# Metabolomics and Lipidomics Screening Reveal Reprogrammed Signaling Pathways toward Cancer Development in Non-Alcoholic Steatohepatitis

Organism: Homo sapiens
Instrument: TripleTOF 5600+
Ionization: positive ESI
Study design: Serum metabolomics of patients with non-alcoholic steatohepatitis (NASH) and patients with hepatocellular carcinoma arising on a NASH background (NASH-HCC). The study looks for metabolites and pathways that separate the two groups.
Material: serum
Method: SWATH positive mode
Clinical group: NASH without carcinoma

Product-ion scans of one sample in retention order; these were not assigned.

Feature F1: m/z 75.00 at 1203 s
53.001 15
53.039 7
57.053 4
59.048 100
60.043 4
60.080 6
61.027 10
69.043 15
70.063 4
72.044 4

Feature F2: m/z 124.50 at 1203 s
58.066 48
59.049 55
59.072 16
60.048 10
65.039 36
70.065 9
72.081 14
73.065 19
77.040 15
79.053 11
80.052 8
82.068 7
91.053 9
93.061 9
103.053 13
107.069 7
108.081 16
109.078 11
114.088 11
118.086 100
121.028 24
122.095 18

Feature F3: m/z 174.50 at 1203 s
57.069 12
65.039 12
91.054 11
93.063 16
102.093 16
115.052 15
117.062 16
135.042 28
135.105 16
141.076 13
147.088 10
149.024 64
150.030 18
152.144 12
156.078 15
158.098 16
158.154 100
159.157 17
162.115 17
163.039 14
163.125 13
170.098 11

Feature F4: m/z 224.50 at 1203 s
79.053 15
93.070 16
119.084 13
121.027 17
129.068 12
133.071 16
141.000 13
145.101 23
149.022 100
150.025 12
159.066 25
161.098 13
165.063 11
177.052 13
187.143 13
205.158 77
206.163 16
211.092 16
217.109 18
219.175 13
220.182 24
222.116 12

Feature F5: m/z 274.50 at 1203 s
149.022 100
150.024 14
205.085 13
256.297 7
270.279 5

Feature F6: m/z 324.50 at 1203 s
57.071 17
95.086 13
96.952 24
124.983 14
147.080 19
153.013 13
197.927 100
211.205 17
277.215 21
281.247 22
285.242 62
286.249 15
293.871 23
300.357 12
301.142 21
303.253 23
304.300 31
307.247 17
309.248 13
317.116 20
321.238 16
321.906 24

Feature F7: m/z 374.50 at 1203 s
96.951 26
124.981 23
149.022 66
197.928 18
199.925 100
201.920 40
295.867 20
313.252 20
319.264 22
323.900 22
331.263 61
332.269 20
333.274 24
343.260 25
349.272 39
351.932 45
353.259 20
353.929 26
355.261 19
363.280 19
365.240 30
371.302 23

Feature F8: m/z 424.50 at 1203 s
185.116 31
223.170 47
331.264 35
371.298 56
373.280 38
387.323 35
389.335 100
390.349 26
391.283 27
393.315 32
395.320 23
397.291 35
403.335 51
405.340 38
407.341 35
408.328 29
409.300 34
411.320 33
413.336 63
415.331 34
419.315 30
421.331 30

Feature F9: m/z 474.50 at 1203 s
281.247 47
375.168 30
391.347 31
403.341 32
411.320 42
413.336 44
427.320 46
429.334 73
431.350 48
432.346 29
435.343 28
445.329 83
447.347 71
448.342 33
449.358 66
450.364 31
461.324 51
463.339 97
464.338 37
465.354 60
466.332 100
467.349 65

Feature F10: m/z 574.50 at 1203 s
184.075 25
473.328 24
525.255 28
550.386 97
550.629 23
551.393 100
552.393 32
553.405 46
555.355 27
557.373 42
559.395 28
561.311 37
562.330 96
563.209 54
563.336 75
565.347 43
567.338 72
568.368 30
569.332 25
569.408 33
571.343 43
572.351 28

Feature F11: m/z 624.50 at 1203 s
165.091 29
355.073 67
356.072 23
429.374 42
545.354 26
600.470 33
601.414 22
603.416 22
605.402 52
608.413 32
609.469 28
610.188 100
611.189 66
611.347 44
612.184 42
613.352 27
615.446 27
616.185 39
617.452 31
619.470 38
621.407 69
622.404 35

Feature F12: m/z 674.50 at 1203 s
184.072 15
429.085 18
503.308 13
616.181 16
639.473 11
653.380 12
653.448 11
655.389 20
656.492 85
657.369 23
657.496 26
658.384 11
658.505 21
659.414 15
660.404 15
661.386 80
662.395 37
663.409 41
664.444 16
665.423 100
666.446 62
667.445 31

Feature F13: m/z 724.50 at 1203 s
184.072 100
701.328 9
701.411 19
702.531 9
703.573 11
704.433 16
704.570 12
705.423 8
705.558 11
706.531 39
707.393 14
707.519 11
708.488 16
709.444 99
710.448 37
711.442 23
713.409 9
714.390 9
715.391 9
715.506 14
716.518 16
722.510 15

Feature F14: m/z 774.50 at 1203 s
184.073 45
185.075 6
737.449 5
756.551 7
758.570 100
759.574 54
760.580 38
761.585 15
766.560 5
768.583 5
770.519 5

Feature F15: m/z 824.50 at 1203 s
184.074 61
761.454 17
800.549 14
801.402 7
803.530 14
804.056 7
804.553 44
805.553 25
806.569 77
807.579 35
808.583 98
809.579 58
810.599 84
811.596 56
812.593 14
812.648 9
814.579 11
817.489 9
818.604 10
820.534 100
821.534 58
822.541 49

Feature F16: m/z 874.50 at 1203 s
796.545 44
797.545 57
798.523 32
850.587 38
851.580 33
852.485 32
854.562 86
855.584 33
856.528 63
857.514 37
859.502 41
860.588 58
861.520 33
864.616 93
865.656 50
867.555 34
868.543 45
869.501 43
869.573 62
870.549 100
872.483 34
872.602 36

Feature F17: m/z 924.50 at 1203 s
466.325 26
467.328 16
497.317 21
627.528 19
808.275 18
906.489 29
906.678 100
907.663 36
907.987 16
908.266 19
908.659 41
909.662 32
910.231 18
912.622 16
913.565 16
914.602 18
917.716 20
919.550 24
921.080 22
922.027 23
922.521 31
922.648 26

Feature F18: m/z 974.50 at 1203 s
467.329 41
503.315 62
505.327 41
509.281 41
525.254 53
542.234 44
547.232 60
583.299 55
796.518 44
821.506 39
951.588 63
952.613 100
953.179 41
953.598 60
958.609 44
961.577 61
962.620 52
963.505 58
963.719 44
966.707 59
970.678 46
971.600 54

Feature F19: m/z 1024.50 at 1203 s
531.352 27
547.217 59
547.345 30
551.382 37
562.322 47
563.207 100
564.203 30
565.199 36
583.304 37
797.521 27
1001.625 38
1004.706 28
1008.595 39
1009.576 27
1010.610 30
1010.720 28
1011.579 42
1016.581 47
1019.585 31
1019.827 25
1020.296 25
1022.656 30

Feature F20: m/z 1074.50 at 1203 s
562.346 40
563.209 52
589.355 39
591.232 39
796.533 86
797.526 41
1052.955 42
1053.968 62
1054.596 47
1057.603 45
1059.517 44
1060.755 73
1061.685 100
1062.574 82
1062.863 63
1063.611 58
1065.614 37
1068.968 60
1069.955 47
1071.532 37
1071.630 53
1072.584 47

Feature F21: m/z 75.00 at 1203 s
51.023 5
53.003 16
53.038 6
59.050 100
60.051 9
61.032 11
65.040 5
69.043 10

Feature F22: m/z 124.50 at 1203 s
57.032 12
58.065 57
59.050 81
59.073 19
65.039 40
72.082 12
73.064 18
77.039 22
79.053 14
80.050 11
91.056 17
92.056 11
93.056 19
106.065 22
108.080 13
114.094 16
115.053 9
118.088 100
119.088 17
120.082 15
121.030 16
122.098 23

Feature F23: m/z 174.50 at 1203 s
73.064 17
91.053 14
93.063 23
102.090 17
107.046 12
117.056 11
121.027 15
123.080 18
128.062 16
130.066 14
135.041 28
135.102 17
145.091 11
149.022 62
151.124 13
157.084 18
158.097 16
158.152 100
162.114 21
163.040 12
170.098 16
171.097 11

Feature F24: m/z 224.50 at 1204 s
91.053 14
93.070 14
95.086 10
119.085 13
128.064 13
131.087 10
145.103 14
149.023 100
155.071 11
159.065 25
161.098 10
161.131 15
177.053 17
185.127 10
187.151 10
193.159 10
205.158 77
206.160 13
207.169 12
217.109 24
219.171 17
220.181 22

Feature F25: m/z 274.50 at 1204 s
149.023 100
150.027 9
205.087 6
256.300 5

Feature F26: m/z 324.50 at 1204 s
95.085 13
96.949 20
124.980 15
147.079 17
153.014 12
197.927 100
211.205 23
277.217 22
281.248 30
285.244 68
293.875 17
297.189 14
300.356 12
301.142 13
303.256 26
304.299 24
307.237 16
309.243 24
317.116 22
319.273 15
321.236 15
321.904 19

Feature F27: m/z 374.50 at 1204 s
96.949 21
124.981 28
149.023 59
163.076 20
197.927 19
199.924 100
201.923 40
227.127 20
295.864 28
319.266 28
323.902 23
325.258 22
331.260 71
332.266 22
343.255 26
347.256 21
349.274 28
350.284 18
351.929 56
353.928 25
365.220 19
371.296 28

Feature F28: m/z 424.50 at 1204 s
165.089 25
223.167 30
347.297 21
371.291 37
385.312 21
387.327 30
389.335 100
390.341 21
391.286 21
393.307 31
401.329 30
403.339 35
405.240 22
405.336 38
406.277 29
407.340 39
409.308 39
411.319 31
413.343 68
414.342 23
419.310 26
421.336 36

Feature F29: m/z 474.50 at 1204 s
279.227 30
281.244 37
341.016 28
375.170 31
391.341 31
405.332 32
411.323 41
413.338 44
427.320 28
429.335 71
431.352 47
435.334 28
445.330 77
447.344 75
448.344 30
449.359 60
461.319 36
463.342 98
464.346 34
465.355 89
466.329 100
467.342 66

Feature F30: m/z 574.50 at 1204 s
184.073 23
473.322 39
519.408 28
525.257 33
535.402 24
550.388 79
551.392 100
552.404 33
553.410 23
555.364 31
557.370 28
559.330 33
559.399 43
561.314 28
561.401 34
562.328 79
563.207 54
563.333 41
565.352 28
567.358 66
569.323 28
571.342 44
